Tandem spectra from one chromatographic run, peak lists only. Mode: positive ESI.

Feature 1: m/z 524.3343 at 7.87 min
mz,intensity
80.9479,221
133.0871,237
177.1092,166
182.0805,116
243.1490,138
260.1169,138
278.9456,127
378.2056,88
402.3568,116
406.8661,105
463.3618,204
465.1534,105
469.3434,110
483.3603,149
485.3366,304
499.9502,116
516.2783,144
520.8110,88
524.3340,999

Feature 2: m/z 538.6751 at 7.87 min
mz,intensity
127.1182,55
133.0850,65
173.1253,55
177.1087,61
221.1092,80
265.1388,129
277.0567,52
278.8310,61
282.2770,55
307.3010,61
309.1541,83
323.1536,123
326.2716,80
437.3325,65
452.3234,65
501.3355,65
505.3438,68
508.4510,129
520.3204,55
521.4315,101
537.0227,89
538.6746,999

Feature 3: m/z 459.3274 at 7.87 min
mz,intensity
103.0503,67
131.0812,46
133.1000,73
181.0397,54
209.1445,42
227.1812,40
275.2784,38
286.8530,38
289.1346,38
331.2425,50
357.2827,44
384.3653,36
427.3305,33
427.3681,48
430.2990,36
457.3619,63
459.3217,999

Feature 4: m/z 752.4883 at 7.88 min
mz,intensity
99.1256,35
108.0875,23
133.0861,37
137.1024,23
157.1267,42
166.1303,29
177.1124,27
221.1359,26
265.1654,28
268.9780,37
287.1649,25
364.2625,33
372.2365,34
516.3168,27
529.2944,23
551.8391,25
651.2023,26
734.6664,24
749.5180,31
750.0105,64
750.5134,355
752.4884,999

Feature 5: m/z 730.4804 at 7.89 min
mz,intensity
87.0430,23
91.0654,22
117.0889,26
133.0865,33
138.0319,34
157.1227,34
175.1302,21
177.1092,48
221.1406,46
227.1283,22
243.1522,39
262.1969,24
325.7677,43
342.6958,25
391.8155,22
685.3051,22
719.4925,22
720.8115,25
726.9457,23
727.9868,22
728.5019,78
730.4786,999

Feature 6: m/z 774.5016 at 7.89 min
mz,intensity
87.0460,44
89.0582,104
221.1147,38
296.1850,45
329.2377,41
341.3324,30
378.2860,41
466.2667,38
506.3067,30
512.3741,44
708.9520,30
725.9591,33
742.0017,31
764.0161,52
770.5485,64
770.9409,56
771.0426,41
771.5090,51
771.5635,36
772.0190,133
772.5192,526
774.5046,999

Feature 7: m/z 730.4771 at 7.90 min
mz,intensity
115.0745,18
117.0892,48
133.0879,72
146.1056,18
173.1167,18
186.1228,18
190.9773,17
199.1284,40
204.1522,26
233.1776,46
265.1488,18
365.2545,18
533.8918,20
555.6361,18
632.6229,18
686.2806,19
699.2030,18
699.4717,24
722.6053,23
728.0050,27
728.5030,63
730.4737,999

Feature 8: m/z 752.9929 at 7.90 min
mz,intensity
100.0780,33
101.0931,50
108.0888,37
117.0893,43
133.0884,34
155.0979,32
177.1135,36
199.0956,39
199.1273,32
283.1779,33
299.1454,32
312.3603,36
463.2831,32
708.4038,36
733.6067,37
749.4652,41
749.5408,65
750.0090,64
750.5110,444
751.0118,277
751.3881,34
752.9879,999

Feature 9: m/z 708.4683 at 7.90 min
mz,intensity
96.9214,44
99.1150,33
124.0792,37
133.0874,43
157.9511,33
163.1193,34
177.1080,98
221.1538,54
233.1761,39
239.1422,37
243.1504,34
572.3464,39
582.3544,34
603.3988,46
697.5203,51
705.4582,36
705.5010,48
705.9789,119
706.4509,63
706.4958,84
706.9531,36
708.4645,999

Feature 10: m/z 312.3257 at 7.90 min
mz,intensity
80.9495,98
88.0806,83
150.9543,92
171.9706,61
232.1829,92
249.0672,65
251.1300,49
275.2736,52
310.3198,80
312.3301,999

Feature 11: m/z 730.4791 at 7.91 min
mz,intensity
89.0620,33
117.0805,34
133.0884,86
195.0771,28
201.1450,20
213.1155,24
221.1422,34
240.1123,23
273.2068,20
308.1745,20
314.2460,28
336.2644,23
353.2149,28
452.7452,20
629.4628,20
670.4181,22
693.9438,23
697.9728,21
726.9606,28
728.0177,74
728.5039,153
730.4787,999

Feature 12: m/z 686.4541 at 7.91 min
mz,intensity
89.0625,39
102.0673,47
134.0907,51
155.1042,29
177.1133,77
197.1139,33
199.1255,69
273.1945,35
357.2229,27
360.2611,27
397.2382,43
447.3326,28
503.3215,32
505.3344,64
545.3019,28
619.4021,51
675.4457,33
676.4304,35
683.4205,51
683.9609,31
684.4368,34
686.4515,999

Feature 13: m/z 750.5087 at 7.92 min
mz,intensity
89.0631,149
90.0605,149
99.1250,144
139.1105,138
144.0801,202
175.1336,276
186.1179,138
195.1537,159
197.1435,175
199.1210,186
233.1658,154
252.1659,159
265.1679,181
509.2671,181
664.9405,170
686.4431,149
738.3416,175
739.5192,149
741.5002,388
747.5247,271
748.5291,521
750.5075,999

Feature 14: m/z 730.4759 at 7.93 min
mz,intensity
87.0363,29
108.0817,31
166.1293,25
175.1279,31
197.1486,31
226.1708,48
243.1646,31
253.2057,32
254.1462,29
277.1955,30
284.2099,36
303.2554,32
406.2383,27
453.3491,36
623.3489,32
649.4089,27
665.4363,27
719.5106,42
726.9733,28
727.9856,157
728.4957,167
730.4759,999

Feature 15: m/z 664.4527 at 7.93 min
mz,intensity
89.0590,713
123.0820,309
131.0674,702
134.0872,309
137.0025,357
175.1053,357
177.1139,999
221.0922,381
227.0489,321
263.1519,381
283.2359,297
315.1799,333
331.7017,404
469.9291,309
534.2921,297
564.9937,309
622.0135,321
624.3738,392
660.9135,357
661.4866,452
661.9580,476
662.4570,595

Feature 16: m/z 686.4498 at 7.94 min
mz,intensity
89.0588,19
133.0848,18
144.9648,15
175.1326,24
177.1165,23
185.1171,26
199.1192,16
214.1358,23
221.1416,21
243.1608,20
244.1709,25
272.7255,15
358.2703,16
387.2300,24
549.3174,19
594.3631,17
628.4343,16
675.4680,40
683.9792,81
684.4152,16
684.4661,70
686.4487,999

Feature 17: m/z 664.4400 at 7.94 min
mz,intensity
89.0583,30
124.0806,20
125.1337,18
133.0878,43
155.0980,20
221.1521,16
283.1380,13
287.1827,13
331.7122,13
341.3350,33
356.3013,13
416.0373,15
497.4006,13
535.8097,13
579.2630,13
603.4452,16
641.0831,14
653.4431,20
661.4543,24
661.9689,48
662.4636,48
664.4398,999

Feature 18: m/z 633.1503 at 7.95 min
mz,intensity
80.9543,50
89.0604,69
101.0599,58
117.0930,67
125.1386,67
133.0872,75
137.1045,58
144.0657,50
189.1082,52
268.9900,65
286.0027,46
299.0712,58
300.0745,60
301.0507,60
313.2808,63
357.0639,52
373.1024,67
448.1293,48
618.2967,48
630.7560,54
631.4166,77
633.1530,999

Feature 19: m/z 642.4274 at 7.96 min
mz,intensity
89.0596,91
117.0869,25
133.0852,79
171.0146,23
177.1094,43
180.9326,22
185.1608,23
199.1284,66
221.1142,22
243.1550,50
309.2549,26
311.8756,29
349.2007,23
385.3716,27
394.3834,23
397.2476,30
631.9294,35
639.9390,47
639.9702,40
640.3524,25
640.4403,45
642.4265,999

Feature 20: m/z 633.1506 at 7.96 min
mz,intensity
85.1007,52
89.0584,45
97.1010,66
144.0783,63
177.1154,108
188.1046,102
190.0452,52
221.1853,43
227.0452,108
254.1501,102
269.0045,52
285.0026,61
330.2289,68
336.2648,68
341.3495,56
356.0850,47
371.0952,54
373.0932,70
395.2116,45
629.7556,50
631.4904,92
633.1530,999

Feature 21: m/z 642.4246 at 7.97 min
mz,intensity
79.0661,11
89.0594,20
111.0738,10
133.0869,26
134.0957,12
166.0969,15
177.1122,21
221.1365,14
233.1636,11
243.1522,10
246.1369,10
309.1913,14
341.2259,11
353.2100,10
516.8291,12
627.4464,10
631.4526,12
639.4198,12
639.9086,11
639.9589,12
640.4468,23
642.4241,999

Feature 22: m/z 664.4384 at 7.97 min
mz,intensity
89.0581,39
95.0799,20
113.1325,33
125.1352,17
133.0846,60
155.0994,19
164.0898,20
166.0877,19
232.1365,21
265.1648,19
287.1974,22
380.2850,20
500.3616,17
544.5261,21
565.3813,21
643.9633,17
653.4235,25
653.4887,21
661.4905,18
661.9667,50
662.4595,78
664.4387,999

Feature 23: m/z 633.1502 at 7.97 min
mz,intensity
115.9601,52
137.0594,54
166.0899,155
188.0964,58
217.0549,62
224.0701,89
226.0290,64
252.1019,56
280.1997,54
283.1745,70
299.0757,74
300.0701,58
314.2429,74
317.1664,64
357.0701,70
358.7668,64
361.0430,52
375.0832,83
420.3185,93
505.2849,52
505.7906,66
633.1545,999

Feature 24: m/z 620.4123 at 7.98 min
mz,intensity
227.9272,86
243.9367,78
244.9253,67
245.9362,164
246.9217,108
247.9340,122
267.9398,100
269.9354,161
287.9469,119
289.9421,123
329.9584,68
331.9527,150
351.9586,103
393.9712,187
413.9770,133
415.9714,68
455.9875,133
475.9917,159
477.9879,233
540.0065,599
558.0160,220
620.4117,999

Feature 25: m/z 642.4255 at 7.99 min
mz,intensity
89.0592,26
118.0981,16
133.0840,37
141.1656,14
177.1034,15
178.1285,15
180.9713,14
287.1747,14
295.1152,18
341.3438,17
400.2701,16
441.3330,14
549.5056,14
598.4261,16
603.1174,18
604.0125,14
609.5852,17
610.6581,16
639.4604,19
639.9525,22
640.4379,32
642.4244,999

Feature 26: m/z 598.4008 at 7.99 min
mz,intensity
80.9511,33
102.0675,29
177.1124,44
181.0887,27
203.0562,26
212.1368,26
254.1505,40
265.1617,33
283.3060,28
303.1487,36
386.8938,26
392.9693,26
402.8028,33
421.0132,39
448.4058,28
585.2981,33
587.9222,27
595.7349,27
595.9089,28
595.9527,27
596.4034,26
598.3995,999

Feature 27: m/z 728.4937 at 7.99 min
mz,intensity
157.1009,46
177.1092,46
196.8631,36
197.1425,46
204.1556,39
227.1487,36
273.1850,52
276.1581,54
291.2203,68
320.2349,39
476.8053,39
551.2781,44
559.0405,44
602.3809,40
642.4285,101
642.9320,108
643.4347,37
664.9354,46
674.9568,39
676.4333,44
683.9710,41
728.4974,999

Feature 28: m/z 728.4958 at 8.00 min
mz,intensity
87.0445,36
115.0785,25
136.0510,25
166.1275,29
235.2086,43
251.1597,25
255.1874,24
284.2090,28
373.9820,29
377.2223,34
426.3280,29
476.9960,25
484.3860,30
506.3361,27
561.3649,29
642.4365,42
642.9210,34
643.3851,29
643.4263,37
689.4689,42
713.1277,33
728.4985,999

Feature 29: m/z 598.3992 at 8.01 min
mz,intensity
89.0621,9
113.0603,9
113.1318,9
133.0846,43
144.0750,9
155.0979,11
173.0793,13
177.1123,24
199.1265,16
221.1408,12
254.1392,12
281.2521,9
461.2652,9
587.3986,13
587.9147,24
595.4346,15
595.9213,59
596.4119,12
596.4374,16
596.5159,10
596.8886,10
598.3987,999

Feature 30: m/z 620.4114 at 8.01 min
mz,intensity
243.9414,181
245.9364,238
246.9216,130
247.9330,175
267.9427,122
269.9390,175
274.9307,175
287.9474,197
289.9440,155
309.9502,118
331.9528,249
333.9495,103
351.9596,163
393.9709,330
413.9779,192
415.9717,125
455.9875,209
475.9971,190
477.9883,234
540.0060,670
558.0191,236
620.4114,999

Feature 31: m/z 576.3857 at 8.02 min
mz,intensity
89.0595,31
133.0851,39
146.0893,19
155.1829,17
166.0917,23
177.0950,20
177.1068,24
178.1157,17
183.2153,17
210.1157,19
221.1394,42
223.1536,15
265.1626,33
287.1695,18
353.2163,21
439.2519,36
530.1359,19
547.3364,17
565.3875,24
565.8885,25
573.9051,21
576.3864,999

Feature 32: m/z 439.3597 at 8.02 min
mz,intensity
111.1245,28
117.0630,24
135.1197,25
149.0971,52
163.1179,35
168.1074,37
188.1119,36
206.1238,37
213.1691,26
215.1416,37
215.1786,40
233.1557,36
248.0007,24
253.1468,26
271.1586,24
283.2428,29
287.2315,31
327.2401,36
345.2842,35
421.3350,38
437.3468,31
439.3561,999

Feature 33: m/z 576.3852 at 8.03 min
mz,intensity
89.0581,24
102.0666,8
111.0754,10
113.1307,14
117.0926,13
133.0881,25
155.0994,11
155.1726,7
161.1179,10
177.1142,32
195.1244,8
210.1137,8
211.2397,8
221.1336,11
243.1554,14
358.7687,9
565.3951,12
565.9022,8
573.9047,45
574.4084,17
574.5778,9
576.3848,999

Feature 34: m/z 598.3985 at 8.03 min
mz,intensity
89.0581,34
127.1489,18
133.0850,29
155.0975,23
177.1115,25
265.1666,13
279.8423,21
282.9397,15
321.1797,12
377.2085,15
381.2884,16
393.2075,12
460.3031,11
476.8423,14
523.2181,11
570.0862,19
576.6699,15
587.9424,15
595.7096,25
595.9316,13
596.4184,18
598.3979,999

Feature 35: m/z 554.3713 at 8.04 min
mz,intensity
89.0584,34
111.0736,9
117.0880,17
133.0894,12
146.0913,10
155.0983,26
177.1111,29
186.1261,8
193.0899,8
199.1255,15
210.1183,24
215.1462,8
254.1362,8
263.0692,8
321.1165,9
417.2483,15
417.7304,8
421.2294,10
543.8717,15
551.3522,8
551.8939,8
554.3719,999

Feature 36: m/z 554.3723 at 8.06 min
mz,intensity
87.0435,22
89.0587,50
111.0703,12
131.0656,11
133.0890,10
144.0823,13
150.0593,12
155.0990,25
166.0883,25
177.1105,46
197.2344,11
199.1247,21
221.1347,11
254.1414,21
341.3574,12
417.7358,11
543.8836,13
551.4026,18
551.8954,24
552.3966,18
552.7712,12
554.3730,999

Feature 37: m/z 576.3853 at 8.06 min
mz,intensity
80.9482,12
89.0589,12
94.0668,13
124.0848,12
133.0874,46
144.0779,15
146.0945,13
169.1907,16
177.1099,28
178.1132,16
207.0927,14
225.1275,12
232.1315,24
324.7352,14
386.9638,19
395.2269,18
439.2498,28
507.2816,13
545.3217,17
565.4018,16
573.9156,22
576.3832,999

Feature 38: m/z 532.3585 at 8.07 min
mz,intensity
80.9467,11
85.1024,17
89.0633,18
117.0925,16
121.0634,13
122.0639,12
133.0863,35
144.0782,11
177.1164,43
188.1021,26
197.1110,11
210.1252,13
232.1245,13
276.1617,19
395.2378,25
395.7292,15
402.2881,12
506.2567,12
524.3356,14
529.8750,11
530.6721,12
532.3585,999

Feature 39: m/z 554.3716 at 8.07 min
mz,intensity
85.1083,19
89.0542,30
102.0676,27
133.0840,30
146.0892,17
149.1469,22
195.7950,17
209.8426,15
232.1346,23
298.1650,16
407.3297,20
417.2502,15
490.2974,16
505.2497,21
540.2614,20
543.3796,23
544.8676,31
551.3849,19
551.8902,26
552.3271,15
552.4087,26
554.3723,999

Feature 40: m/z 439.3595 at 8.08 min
mz,intensity
106.9605,27
121.0996,30
135.1173,25
144.0957,23
147.1145,33
150.0977,36
187.1437,38
191.1311,26
192.1866,25
193.0832,24
197.1270,28
201.1660,30
205.1579,51
215.1800,39
233.1929,54
235.9841,29
287.2061,26
287.2328,25
301.2083,42
325.2485,23
357.2775,26
439.3605,999

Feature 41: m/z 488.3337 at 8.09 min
mz,intensity
89.0560,135
105.0335,66
133.0894,52
146.1178,126
177.1074,95
256.0529,52
332.1635,49
349.1937,57
352.8943,57
372.8100,69
411.8802,75
439.9868,55
445.0238,57
477.3431,132
488.3356,999

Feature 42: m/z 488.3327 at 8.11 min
mz,intensity
85.1001,14
87.0426,16
89.0612,14
102.0709,23
124.0810,26
133.0854,25
146.0952,13
155.0990,46
167.0715,14
177.1119,24
183.0358,13
188.1031,18
199.1268,36
221.1207,14
221.1404,22
231.0101,19
233.1508,28
247.1545,20
349.2033,15
380.8983,23
479.3336,19
488.3334,999

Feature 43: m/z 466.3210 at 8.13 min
mz,intensity
89.0743,92
124.0788,57
133.0862,69
135.0011,41
176.0279,44
177.1139,67
227.0114,41
327.2290,48
409.2741,55
425.2620,39
463.3078,37
466.3203,999

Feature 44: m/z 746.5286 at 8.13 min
mz,intensity
83.0841,509
87.0435,685
115.0761,803
117.0948,999
118.0659,568
157.0954,509
175.1341,920
176.1369,509
186.1289,940
264.1824,548
301.2006,725
302.2089,764
447.2914,725
475.4435,725
505.3623,685
566.3754,529
664.0373,666
677.3634,548
689.5212,920
690.4974,627
738.4940,960
743.4879,607

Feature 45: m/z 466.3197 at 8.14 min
mz,intensity
80.9442,86
89.0605,83
133.0855,127
231.0519,93
242.9562,86
340.2135,59
340.7082,76
367.0542,93
463.3719,103
466.3217,999

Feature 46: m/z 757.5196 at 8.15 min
mz,intensity
81.0690,47
117.0937,58
175.1488,29
176.1338,28
186.1232,27
204.1562,58
224.1714,28
244.1701,25
256.8206,28
262.1923,32
291.7155,27
335.1888,38
387.2535,36
452.7577,31
503.3326,45
672.5617,27
701.5300,26
747.0404,29
747.5167,26
754.5162,26
755.0400,54
757.5151,999

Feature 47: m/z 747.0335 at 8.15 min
mz,intensity
101.0950,307
115.0757,256
117.0796,294
157.1234,525
175.1364,243
186.1237,653
215.1418,314
244.1679,282
264.1876,327
273.1886,999
302.7151,224
331.1369,211
389.2551,378
445.2916,275
447.2997,269
461.7346,224
505.3324,262
506.3653,205
621.4390,442
679.4502,243
689.5198,230
737.5061,397

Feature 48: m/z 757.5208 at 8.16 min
mz,intensity
87.0435,30
97.0678,33
137.1068,32
157.1247,33
166.1228,33
175.1393,38
177.1123,50
233.1783,26
237.1694,26
297.3143,25
302.2044,59
339.2182,34
360.7515,31
436.3169,33
505.2832,35
546.3647,25
670.4647,27
696.7375,28
754.4616,26
755.0472,40
755.5735,32
757.5198,999

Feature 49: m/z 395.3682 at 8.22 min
mz,intensity
81.0684,38
95.0837,45
97.1030,68
111.1181,51
113.1338,39
119.0865,57
133.1030,179
145.1019,196
147.1183,86
157.1025,49
159.1189,164
161.1310,35
173.1339,39
199.1466,42
201.1653,86
213.1658,36
227.1809,40
241.2057,35
275.2839,70
289.2935,46
393.3514,45
395.3699,999

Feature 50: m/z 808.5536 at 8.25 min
mz,intensity
157.0251,44
159.1335,69
173.0760,41
184.0724,37
203.1711,44
204.1544,48
291.7165,50
298.2015,75
337.1035,41
349.2694,41
350.2625,44
475.3784,62
495.3055,62
563.0071,45
566.6483,41
621.4337,42
623.0414,36
645.4815,47
756.5091,51
806.0652,81
806.5836,48
808.5518,999

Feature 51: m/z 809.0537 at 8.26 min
mz,intensity
99.0791,66
103.0625,77
117.0920,77
139.0614,55
175.1319,89
207.9955,77
208.1430,77
222.9818,58
233.0772,55
266.1845,97
327.8031,66
344.7973,58
389.2466,58
505.2903,86
537.1296,80
638.3834,64
639.4830,72
690.5093,69
721.1362,75
793.5244,58
807.5385,293
809.0597,999

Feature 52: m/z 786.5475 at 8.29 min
mz,intensity
101.0988,54
108.0848,67
115.0758,41
175.0712,44
184.0715,69
195.1469,39
204.1555,43
224.1636,51
228.2394,43
233.1785,79
269.1916,54
353.6994,41
378.7810,56
389.2398,51
447.3147,52
452.7245,52
636.5609,46
679.4859,65
775.5461,41
784.0538,110
785.0417,49
786.5370,999

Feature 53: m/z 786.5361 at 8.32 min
mz,intensity
149.1200,39
159.1370,31
172.0909,32
175.1325,46
182.1240,46
215.1401,32
240.9230,28
255.1815,40
285.2397,30
300.1495,32
320.2401,35
327.1812,36
343.7806,43
346.7879,45
447.2934,31
505.3365,38
603.5392,72
611.6896,38
622.2322,40
775.8035,35
778.6956,39
786.5338,999

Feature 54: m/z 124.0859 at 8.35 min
mz,intensity
84.0545,33
107.0529,34
124.0866,999

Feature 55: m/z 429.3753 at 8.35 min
mz,intensity
83.0789,35
97.0999,35
125.0570,51
128.0594,35
131.0850,31
147.1182,42
159.1186,30
173.0947,45
175.1492,30
176.1196,41
194.9940,34
227.9626,30
229.1572,30
240.1839,32
253.1925,62
257.1877,31
342.2937,39
366.0148,32
411.3523,49
426.3608,59
427.2955,59
429.3736,999

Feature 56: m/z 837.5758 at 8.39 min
mz,intensity
160.9846,61
179.0304,73
203.1257,61
219.1525,51
231.1716,56
289.2238,51
295.2048,83
305.1341,43
324.2152,81
371.1378,68
398.2829,46
423.2291,66
454.3029,81
461.2651,51
474.1847,61
505.3359,91
609.9499,46
616.8074,78
651.5351,46
697.0908,46
830.2744,48
837.5708,999

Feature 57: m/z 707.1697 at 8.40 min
mz,intensity
115.0863,34
166.1283,33
192.0727,24
193.1287,30
225.0702,45
243.0550,28
344.9786,25
355.0352,35
355.0858,27
357.0544,28
371.1054,40
372.1010,52
373.0972,30
423.3028,33
425.3252,26
487.2915,34
557.8464,30
646.5157,37
704.3989,26
704.5561,37
705.4811,49
707.1695,999

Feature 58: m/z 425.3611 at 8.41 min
mz,intensity
93.0663,84
95.0850,81
107.0834,71
111.0770,84
119.0851,91
121.1014,75
133.0972,140
142.0750,71
145.1004,71
149.1087,91
149.1315,91
191.1800,143
205.1576,91
215.1755,140
275.2694,78
301.2843,78
303.2372,91
311.8353,78
383.3197,71
393.3589,91
411.3766,88
425.3566,999

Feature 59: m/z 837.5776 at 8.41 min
mz,intensity
97.0639,38
115.0764,46
147.0690,31
190.1622,49
204.0370,32
218.0839,29
253.0637,47
277.2067,49
371.1898,40
371.2469,31
447.8076,34
491.3132,32
505.3271,44
563.3757,34
644.7369,57
651.5547,35
665.4266,31
793.5287,34
834.6004,41
835.5572,38
835.6037,90
837.5736,999

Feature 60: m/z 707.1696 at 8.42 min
mz,intensity
169.0479,55
215.1729,57
223.0689,46
223.0946,47
225.0559,95
268.9957,40
298.0728,42
300.0656,69
330.9865,42
357.0638,69
361.0087,51
373.0853,69
374.9365,44
381.8057,44
425.0615,44
432.0833,40
703.9079,47
705.3851,55
705.4781,42
705.5148,40
705.6519,46
707.1689,999

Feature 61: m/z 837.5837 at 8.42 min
mz,intensity
81.0326,666
87.0287,722
87.0438,833
90.9765,666
99.0838,694
173.0847,722
205.1449,611
246.2363,666
262.7443,805
338.2172,694
340.9754,611
362.7571,750
378.2867,860
422.2736,777
549.6588,944
587.2019,999
633.9924,639
653.5463,833
679.4609,971
680.4090,694
692.7886,639
830.1609,750

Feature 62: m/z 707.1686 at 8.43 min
mz,intensity
169.0547,41
179.1183,35
193.1517,35
223.0582,34
224.0743,55
225.0395,37
233.1718,39
269.9943,35
281.1406,34
286.0141,35
286.0355,42
292.2210,55
298.0843,76
299.0539,44
302.7704,46
350.2665,48
374.0981,41
438.3372,39
446.1130,67
447.1024,48
452.7237,44
707.1683,999

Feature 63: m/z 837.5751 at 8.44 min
mz,intensity
117.0940,127
160.1425,38
233.1809,66
247.1441,63
291.7249,38
326.9643,40
335.2405,40
341.3068,44
353.1049,47
447.2798,42
509.8103,47
542.7109,42
564.8350,40
651.5435,51
700.9562,49
735.0831,40
737.4916,59
779.1333,53
835.1085,110
835.5610,66
835.5929,89
837.5727,999
